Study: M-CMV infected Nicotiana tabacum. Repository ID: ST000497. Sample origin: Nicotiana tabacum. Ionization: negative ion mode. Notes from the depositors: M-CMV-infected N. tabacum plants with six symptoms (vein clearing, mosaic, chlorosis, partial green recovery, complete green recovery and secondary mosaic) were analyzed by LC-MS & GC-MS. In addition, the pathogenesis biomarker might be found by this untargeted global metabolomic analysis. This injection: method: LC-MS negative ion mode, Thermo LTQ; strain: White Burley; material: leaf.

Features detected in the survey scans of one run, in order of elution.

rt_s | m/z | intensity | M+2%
335 | 928.5 | 2.1e3 | -
335 | 869.7 | 1.9e3 | -
335 | 585.6 | 1.7e3 | -
336 | 505.7 | 5.2e3 | -
336 | 170.2 | 2.0e3 | -
336 | 174.1 | 2.0e3 | -
336 | 324.5 | 1.9e3 | -
336 | 193.1 | 1.5e3 | -
336 | 535.3 | 6.7e3 | -
336 | 423.5 | 5.9e3 | -
336 | 899.7 | 1.8e3 | -
336 | 722.8 | 1.8e3 | -
336 | 707.6 | 6.3e3 | -
336 | 613.3 | 3.5e3 | -
336 | 465.7 | 3.1e3 | -
336 | 863.7 | 2.6e3 | -
336 | 771.2 | 2.6e3 | -
336 | 883.4 | 2.1e3 | -
336 | 118.1 | 1.7e3 | -
336 | 957.7 | 1.6e3 | -
336 | 907.8 | 1.5e3 | -
337 | 843.7 | 6.4e3 | -
337 | 489.5 | 5.0e3 | -
337 | 627.2 | 5.0e3 | -
337 | 578.1 | 4.7e3 | -
337 | 563.6 | 2.8e3 | -
337 | 415.5 | 2.5e3 | -
337 | 934.6 | 1.6e3 | -
337 | 313.4 | 7.4e3 | -
337 | 708.8 | 4.7e3 | -
337 | 392.3 | 4.7e3 | -
337 | 465.2 | 3.0e3 | -
337 | 695.4 | 2.6e3 | -
337 | 539.5 | 2.4e3 | -
337 | 943.5 | 2.2e3 | -
337 | 683.1 | 2.2e3 | -
337 | 854.4 | 2.2e3 | -
337 | 686.5 | 1.5e3 | -
338 | 857.9 | 5.2e3 | -
338 | 825.7 | 2.4e3 | -
338 | 451.7 | 2.2e3 | -
338 | 871.7 | 1.9e3 | -
338 | 251.3 | 1.6e3 | -
338 | 973.7 | 1.1e3 | -
338 | 838.6 | 1.0e3 | -
338 | 270.4 | 7.6e3 | -
338 | 457.4 | 3.9e3 | -
338 | 263.3 | 3.7e3 | -
338 | 228.7 | 3.5e3 | -
338 | 328.6 | 3.5e3 | -
338 | 369.6 | 3.2e3 | -
338 | 822.7 | 2.5e3 | -
338 | 685.6 | 1.6e3 | -
338 | 693.2 | 1.4e3 | -
338 | 502.8 | 1.0e3 | -
339 | 367.5 | 6.9e3 | -
339 | 327.4 | 6.5e3 | -
339 | 263.4 | 6.0e3 | -
339 | 341.4 | 4.3e3 | -
339 | 795.2 | 3.9e3 | -
339 | 497.5 | 3.3e3 | -
339 | 829.3 | 2.7e3 | -
339 | 85.0 | 1.7e3 | -
339 | 80.9 | 1.2e3 | -
339 | 899.4 | 9.8e2 | -
339 | 381.4 | 7.1e3 | -
339 | 634.3 | 5.0e3 | -
339 | 615.4 | 4.8e3 | -
339 | 829.6 | 4.2e3 | -
339 | 596.6 | 3.7e3 | -
339 | 617.6 | 3.4e3 | -
339 | 837.7 | 2.7e3 | -
339 | 840.6 | 1.9e3 | -
339 | 824.9 | 1.9e3 | -
339 | 985.5 | 1.7e3 | -
339 | 312.5 | 1.7e3 | -
339 | 197.2 | 1.7e3 | -
339 | 298.4 | 1.7e3 | -
339 | 132.1 | 1.6e3 | -
339 | 580.7 | 1.5e3 | -
339 | 543.4 | 1.5e3 | -
339 | 651.9 | 5.3e3 | -
339 | 338.6 | 4.9e3 | -
339 | 643.6 | 2.0e3 | -
339 | 480.4 | 2.0e3 | -
339 | 98.1 | 2.0e3 | -
339 | 551.7 | 1.5e3 | -
340 | 861.7 | 4.1e3 | -
340 | 738.6 | 2.6e3 | -
340 | 770.8 | 2.2e3 | -
340 | 363.3 | 2.0e3 | -
340 | 735.6 | 1.9e3 | -
340 | 931.9 | 1.7e3 | -
340 | 904.7 | 1.6e3 | -
340 | 815.8 | 7.2e3 | -
340 | 396.8 | 7.1e3 | -
340 | 410.7 | 6.8e3 | -
340 | 739.6 | 3.9e3 | -
340 | 307.5 | 3.7e3 | -
340 | 416.8 | 2.3e3 | -
